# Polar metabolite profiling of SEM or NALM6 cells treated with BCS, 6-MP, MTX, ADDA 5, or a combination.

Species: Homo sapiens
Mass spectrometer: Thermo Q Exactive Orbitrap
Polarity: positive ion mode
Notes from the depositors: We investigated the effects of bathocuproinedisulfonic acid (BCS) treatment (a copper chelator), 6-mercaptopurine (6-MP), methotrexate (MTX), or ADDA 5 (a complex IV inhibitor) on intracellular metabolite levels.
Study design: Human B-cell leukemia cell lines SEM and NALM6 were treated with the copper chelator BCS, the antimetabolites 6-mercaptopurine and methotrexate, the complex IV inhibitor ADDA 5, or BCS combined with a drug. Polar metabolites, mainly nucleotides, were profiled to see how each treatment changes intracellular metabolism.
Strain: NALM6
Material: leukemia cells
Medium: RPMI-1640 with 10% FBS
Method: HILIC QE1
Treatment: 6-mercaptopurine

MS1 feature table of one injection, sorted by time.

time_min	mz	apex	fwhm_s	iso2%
6.24	113.023	2.2e5	21	-
6.24	198.089	2.1e5	10	-
6.24	352.123	1.9e5	16	-
6.24	308.097	1.9e5	85	-
6.24	431.075	1.8e5	14	-
6.24	360.092	1.8e5	18	-
6.24	384.153	1.7e5	13	-
6.24	170.044	1.7e5	51	-
6.24	148.087	1.5e5	19	-
6.24	209.055	1.4e5	14	-
6.27	102.127	5.5e5	42	-
6.27	202.118	4.1e5	56	-
6.27	198.076	4.1e5	64	-
6.27	143.081	3.9e5	29	-
6.27	396.198	3.3e5	30	-
6.27	455.072	3.0e5	27	-
6.27	257.089	2.4e5	21	-
6.27	233.113	2.3e5	51	-
6.27	296.085	2.1e5	19	-
6.27	146.980	2.1e5	27	-
6.27	209.044	1.9e5	16	-
6.27	234.077	1.9e5	14	-
6.27	339.082	1.7e5	18	-
6.30	236.076	3.6e5	27	-
6.30	327.103	2.5e5	26	-
6.30	318.118	2.4e5	26	-
6.30	390.120	2.4e5	14	-
6.35	72.068	4.7e5	8	-
6.40	168.065	4.1e5	40	-
6.40	385.128	3.2e5	16	-
6.40	225.071	2.2e5	30	-
6.40	362.156	1.8e5	72	-
6.40	308.087	1.6e5	11	-
6.43	321.092	7.5e5	21	-
6.43	144.982	5.4e5	29	-
6.43	721.506	4.9e5	59	-
6.43	148.097	3.7e5	13	-
6.43	285.071	3.2e5	37	-
6.43	247.128	3.2e5	10	-
6.43	195.122	3.1e5	67	-
6.43	397.070	2.9e5	29	-
6.43	244.129	2.5e5	19	-
6.43	378.169	2.3e5	30	-
6.43	239.148	2.0e5	19	-
6.43	522.251	2.0e5	71	-
6.43	410.373	1.8e5	72	-
6.43	322.103	1.8e5	21	-
6.43	230.186	1.8e5	8	-
6.43	417.075	1.7e5	27	-
6.43	413.064	1.7e5	22	-
6.43	503.230	1.7e5	21	-
6.43	196.108	1.5e5	18	-
6.43	226.070	1.5e5	27	-
6.43	548.228	1.4e5	22	-
6.43	146.117	1.2e5	11	-
6.46	75.055	5.8e5	82	-
6.46	786.600	5.8e5	59	-
6.46	788.615	5.5e5	66	-
6.46	246.061	2.9e5	35	-
6.46	288.071	2.5e5	30	-
6.46	223.071	2.3e5	45	-
6.46	334.076	2.2e5	19	-
6.46	246.097	2.2e5	35	-
6.46	213.123	2.0e5	22	-
6.46	112.075	1.9e5	53	-
6.46	240.050	1.9e5	39	-
6.46	537.191	1.8e5	80	-
6.46	162.039	1.8e5	26	-
6.46	124.039	1.7e5	79	-
6.46	338.157	1.6e5	77	-
6.46	356.167	1.6e5	24	-
6.46	197.055	1.5e5	13	-
6.46	758.568	1.4e5	34	-
6.48	208.045	8.0e5	30	-
6.48	150.076	7.3e5	16	-
6.48	190.034	6.6e5	34	-
6.48	525.146	6.3e5	14	-
6.48	376.134	4.9e5	27	-
6.48	291.118	4.6e5	29	-
6.48	333.128	4.3e5	30	-
6.48	367.017	4.2e5	13	-
6.48	126.055	3.0e5	37	-
6.48	732.552	2.7e5	14	-
6.48	294.115	2.6e5	72	-
6.48	307.065	2.4e5	10	-
6.48	810.598	2.1e5	64	-
6.48	283.078	2.0e5	69	-
6.48	335.108	1.9e5	76	-
6.48	304.102	1.8e5	76	-
6.48	251.185	1.7e5	76	-
6.48	352.087	1.6e5	18	-
6.48	703.573	1.5e5	22	-
6.48	205.081	1.4e5	13	-
6.51	144.065	7.7e5	48	-
6.51	348.092	5.1e5	16	-
6.51	147.028	4.9e5	26	-
6.51	506.256	3.7e5	77	-
6.51	160.060	3.4e5	39	-
6.51	244.190	3.2e5	77	-
6.51	386.162	3.2e5	71	-
6.51	344.058	2.9e5	30	-
6.51	734.568	2.7e5	53	-
6.51	444.124	2.2e5	26	-
6.51	218.065	2.1e5	80	-
6.51	428.384	1.8e5	71	-
6.51	150.055	1.6e5	72	-
6.51	330.081	1.6e5	18	-
6.51	234.148	1.6e5	21	-
6.51	150.127	1.5e5	72	-
6.51	448.119	1.4e5	11	-
6.51	442.108	1.4e5	8	-
6.54	256.045	8.1e5	18	-
6.54	417.113	6.3e5	18	-
6.54	236.014	6.1e5	22	-
6.54	318.080	3.9e5	61	-
6.54	242.065	3.2e5	37	-
6.54	810.132	3.2e5	18	-
6.54	171.040	2.9e5	64	-
6.54	154.043	2.8e5	13	-
6.54	346.087	2.6e5	13	-
6.54	406.097	2.5e5	16	-
6.54	379.087	2.5e5	19	-
6.54	246.000	2.1e5	51	-
6.54	372.243	2.0e5	74	-
6.54	186.039	1.7e5	42	-
6.54	298.053	1.4e5	13	-
6.54	147.091	1.4e5	24	-
6.54	354.227	1.3e5	10	-
6.56	277.074	1.5e5	14	-
6.56	182.044	1.5e5	10	-
6.59	111.066	5.3e5	56	-
6.59	124.050	4.6e5	19	-
6.59	82.052	4.0e5	26	-
6.59	99.055	2.7e5	68	-
6.59	135.080	1.5e5	14	-
6.59	107.060	1.4e5	14	-
6.62	243.047	1.9e5	21	-
6.62	307.039	1.7e5	6	-
6.62	199.107	1.6e5	16	-
6.62	229.062	1.5e5	6	-
6.62	190.107	1.4e5	21	-
6.64	244.100	1.2e5	8	-
6.67	216.050	3.0e5	26	-
6.70	166.108	2.4e5	79	-
6.70	185.044	1.7e5	48	-
6.70	140.070	1.1e5	10	-
6.72	123.055	6.2e5	39	-
6.72	149.034	4.9e5	18	-
6.72	203.056	3.7e5	18	-
6.72	137.082	2.2e5	104	-
6.72	379.134	1.3e5	18	-
6.75	269.039	5.1e5	14	-
6.75	126.093	3.3e5	40	-
6.75	124.094	3.3e5	35	-
6.75	124.050	2.7e5	22	-
6.75	301.059	2.4e5	16	-
6.75	186.052	1.5e5	13	-
6.75	368.108	1.3e5	43	-
6.75	139.086	9.6e4	18	-
6.78	252.107	6.6e5	59	-
6.78	159.076	5.9e5	19	-
6.78	666.131	5.3e5	18	-
6.78	109.039	3.5e5	24	-
6.78	169.017	2.8e5	18	-
6.78	204.063	2.7e5	21	-
6.78	279.090	2.6e5	29	-
6.78	190.049	1.8e5	109	-
6.78	373.123	1.7e5	40	-
6.78	160.097	1.5e5	63	-
6.78	347.088	1.5e5	11	-
6.78	173.021	1.5e5	8	-
6.78	332.097	1.2e5	16	-
6.78	138.091	1.2e5	45	-
6.78	270.115	1.1e5	11	-
6.78	139.119	1.1e5	16	-
6.80	260.076	7.3e5	63	-
6.80	190.071	6.7e5	40	-
6.80	168.076	4.3e5	29	-
6.80	89.034	3.8e5	19	-
6.80	295.113	3.6e5	51	-
6.80	150.066	3.4e5	18	-
6.80	279.118	3.2e5	32	-
6.80	203.058	2.8e5	16	-
6.80	362.108	2.3e5	43	-
6.80	318.092	2.0e5	18	-
6.80	129.066	1.9e5	47	-
6.80	297.069	1.8e5	58	-
6.80	225.071	1.7e5	26	-
6.80	272.075	1.7e5	45	-
6.80	302.086	1.5e5	35	-
6.80	177.087	1.4e5	19	-
6.80	312.126	1.4e5	43	-
6.80	324.092	1.3e5	42	-
6.83	122.081	7.4e5	14	-
6.83	235.092	6.3e5	34	-
6.83	264.071	5.8e5	58	-
6.83	104.070	4.8e5	71	-
6.83	276.090	4.2e5	26	-
6.83	315.081	4.1e5	47	-
6.83	353.043	3.9e5	18	-
6.83	395.054	3.8e5	16	-
6.83	298.093	3.4e5	21	-
6.83	158.044	3.0e5	80	-
6.83	320.097	2.7e5	53	-
6.83	269.076	2.7e5	23	-
6.83	305.001	2.4e5	14	-
6.83	380.118	2.1e5	64	-
6.83	332.061	1.8e5	50	-
6.83	349.087	1.8e5	40	-
6.83	306.118	1.8e5	29	-
6.83	364.123	1.8e5	60	-
6.83	352.320	1.8e5	74	-
6.83	321.000	1.8e5	14	-
6.83	242.113	1.6e5	23	-
6.83	403.118	1.6e5	53	-
6.83	287.123	1.5e5	14	-
6.83	326.106	1.2e5	16	-
6.83	718.572	1.2e5	13	-
6.86	326.088	4.0e5	23	-
6.86	303.049	1.7e5	16	-
6.88	151.050	1.5e5	39	-
6.88	407.129	1.4e5	43	-
6.88	234.148	1.1e5	21	-
6.91	220.081	8.1e5	93	-
6.91	230.113	7.6e5	26	-
6.91	410.082	5.1e5	19	-
6.91	146.044	4.4e5	58	-
6.91	426.096	3.1e5	31	-
6.91	181.060	2.7e5	42	-
6.91	333.092	2.7e5	35	-
6.91	407.021	2.4e5	34	-
6.91	180.086	2.2e5	42	-
6.91	374.118	2.0e5	60	-
6.91	381.053	1.9e5	23	-
6.91	331.044	1.9e5	18	-
6.91	300.070	1.8e5	58	-
6.91	220.100	1.5e5	16	-
6.91	245.113	1.5e5	60	-
6.91	168.011	1.4e5	55	-
6.91	214.180	1.1e5	11	-
6.91	195.061	1.1e5	11	-
6.94	273.071	4.2e5	37	-
6.94	463.119	3.8e5	23	-
6.94	261.071	3.3e5	31	-
6.94	237.108	2.8e5	23	-
6.94	356.108	2.8e5	50	-
6.94	292.066	2.6e5	27	-
6.94	146.081	2.5e5	31	-
6.94	209.003	2.5e5	23	-
6.94	354.083	2.4e5	29	-
6.94	370.043	2.4e5	13	-
6.94	217.089	2.3e5	45	-
6.94	305.133	2.3e5	16	-
6.94	342.048	2.3e5	13	-
6.94	304.113	2.2e5	47	-
6.94	219.056	1.9e5	90	-
6.94	301.048	1.9e5	11	-
6.94	303.118	1.6e5	42	-
6.94	128.070	1.5e5	37	-
6.94	680.479	1.5e5	39	-
6.94	181.008	1.3e5	14	-
6.94	282.132	1.2e5	35	-
6.94	198.149	1.2e5	40	-
6.96	248.123	1.4e5	23	-
6.99	223.092	1.5e5	29	-
7.02	72.068	4.9e5	31	-
7.02	179.092	4.8e5	79	-
7.02	196.119	2.8e5	72	-
7.02	227.102	2.6e5	43	-
7.02	419.113	1.5e5	37	-
7.02	436.222	1.3e5	14	-
7.02	330.336	1.2e5	21	-
7.02	502.243	1.1e5	11	-
7.05	265.102	3.9e5	35	-
7.05	280.102	2.9e5	58	-
7.05	228.061	1.8e5	35	-
7.05	345.103	1.7e5	23	-
7.07	349.076	3.5e5	18	-
7.07	391.134	2.2e5	55	-
7.07	262.102	2.1e5	23	-
7.07	503.229	2.0e5	18	-
7.07	418.145	2.0e5	61	-
7.07	286.055	1.9e5	27	-
7.07	299.087	1.7e5	24	-
7.07	258.080	1.5e5	43	-
7.07	548.228	1.4e5	24	-
7.07	239.148	1.3e5	40	-
7.07	397.073	1.3e5	23	-
7.07	307.113	1.3e5	34	-
7.07	332.108	1.1e5	24	-
7.10	153.077	7.6e5	96	-
7.10	88.112	3.6e5	39	-
7.10	513.146	2.1e5	29	-
7.10	124.051	1.9e5	13	-
7.10	381.038	1.9e5	26	-
7.10	371.058	1.0e5	15	-
7.13	319.124	4.3e5	18	-
7.13	178.108	2.6e5	64	-
7.13	401.214	1.8e5	26	-
7.13	294.069	1.7e5	13	-
7.13	282.117	1.5e5	48	-
7.13	206.056	1.0e5	10	-
7.13	267.118	9.7e4	8	-
7.15	272.087	5.9e5	24	-
7.15	224.066	3.2e5	18	-
7.15	118.050	1.8e5	77	-
7.15	254.077	1.3e5	11	-
7.18	139.074	2.4e5	15	-
7.18	82.052	2.1e5	19	-
7.18	204.050	1.8e5	42	-
7.18	146.980	1.6e5	24	-
7.21	314.097	2.0e5	35	-
7.21	232.100	1.8e5	19	-
7.21	261.116	1.3e5	11	-
7.21	194.044	9.3e4	15	-
7.23	337.030	1.6e5	64	-
7.23	488.150	1.5e5	29	-
7.23	174.087	1.4e5	16	-
7.23	334.075	1.3e5	19	-
7.23	231.030	1.2e5	11	-
7.23	317.048	1.2e5	18	-
7.26	214.032	3.3e5	32	-
7.26	124.097	1.4e5	32	-
7.26	352.087	1.2e5	39	-
7.26	314.085	1.2e5	32	-
7.29	243.061	1.7e5	23	-
7.29	360.139	1.1e5	16	-
7.31	277.102	8.1e5	31	-
7.31	208.081	7.6e5	47	-
7.31	171.112	7.3e5	84	-
7.31	366.132	6.6e5	13	-
7.31	150.076	5.5e5	35	-
7.31	263.087	5.1e5	32	-
7.31	232.042	4.3e5	21	-
7.31	188.055	4.3e5	24	-
7.31	292.113	2.5e5	56	-
7.31	375.198	2.0e5	23	-
7.31	206.066	1.8e5	79	-
7.31	385.134	1.7e5	15	-
7.31	428.075	1.6e5	18	-
7.31	228.050	1.6e5	21	-
7.31	316.102	1.3e5	58	-
7.31	346.124	1.3e5	6	-
7.31	345.092	1.3e5	29	-
7.31	344.211	1.2e5	23	-
7.31	469.039	1.1e5	6	-
7.31	190.107	1.0e5	16	-
7.31	424.108	1.0e5	10	-
7.31	503.230	9.9e4	11	-
7.34	266.087	8.1e5	71	-
7.34	349.123	2.7e5	42	-
7.34	332.145	1.7e5	23	-
7.34	199.144	9.3e4	16	-
7.37	392.118	6.9e5	29	-
7.37	338.098	6.6e5	23	-
7.37	310.111	3.9e5	45	-
7.37	274.092	3.5e5	34	-
7.37	443.168	2.7e5	16	-
7.37	340.077	1.9e5	13	-
7.37	294.109	1.5e5	11	-
7.37	344.108	1.4e5	18	-
7.37	188.091	1.4e5	29	-
7.37	237.195	1.2e5	27	-
7.37	260.087	1.0e5	14	-
7.39	332.096	2.2e5	29	-
7.39	320.060	1.4e5	21	-
7.39	85.076	1.3e5	35	-
7.39	326.071	1.3e5	13	-
7.42	124.093	5.0e5	14	-
7.45	411.120	5.0e5	13	-
7.45	132.070	3.4e5	19	-
7.45	432.125	2.2e5	16	-
7.45	132.060	2.2e5	18	-
7.45	194.117	2.0e5	93	-
7.45	216.097	1.4e5	13	-
7.47	456.070	3.2e5	31	-
7.50	174.039	7.6e5	88	-
7.50	197.055	7.5e5	13	-
7.50	140.081	5.4e5	10	-
7.50	107.065	5.4e5	18	-
7.50	408.113	4.9e5	27	-
7.50	405.113	4.6e5	50	-
7.50	100.112	3.8e5	61	-
7.50	139.074	3.3e5	10	-
7.50	258.132	3.2e5	16	-
7.50	255.058	2.9e5	21	-
7.50	181.037	2.4e5	14	-
7.50	170.044	2.4e5	18	-
7.50	239.139	2.2e5	60	-
7.50	356.167	1.8e5	21	-
7.50	156.076	1.8e5	63	-
7.50	225.071	1.8e5	11	-
7.50	132.085	1.8e5	16	-
7.50	117.102	1.7e5	31	-
7.50	357.092	1.2e5	11	-
7.53	719.057	7.6e5	11	-
7.53	179.040	7.2e5	11	-
7.53	342.044	7.2e5	11	-
7.53	177.043	7.0e5	14	-
7.53	501.053	6.5e5	10	-
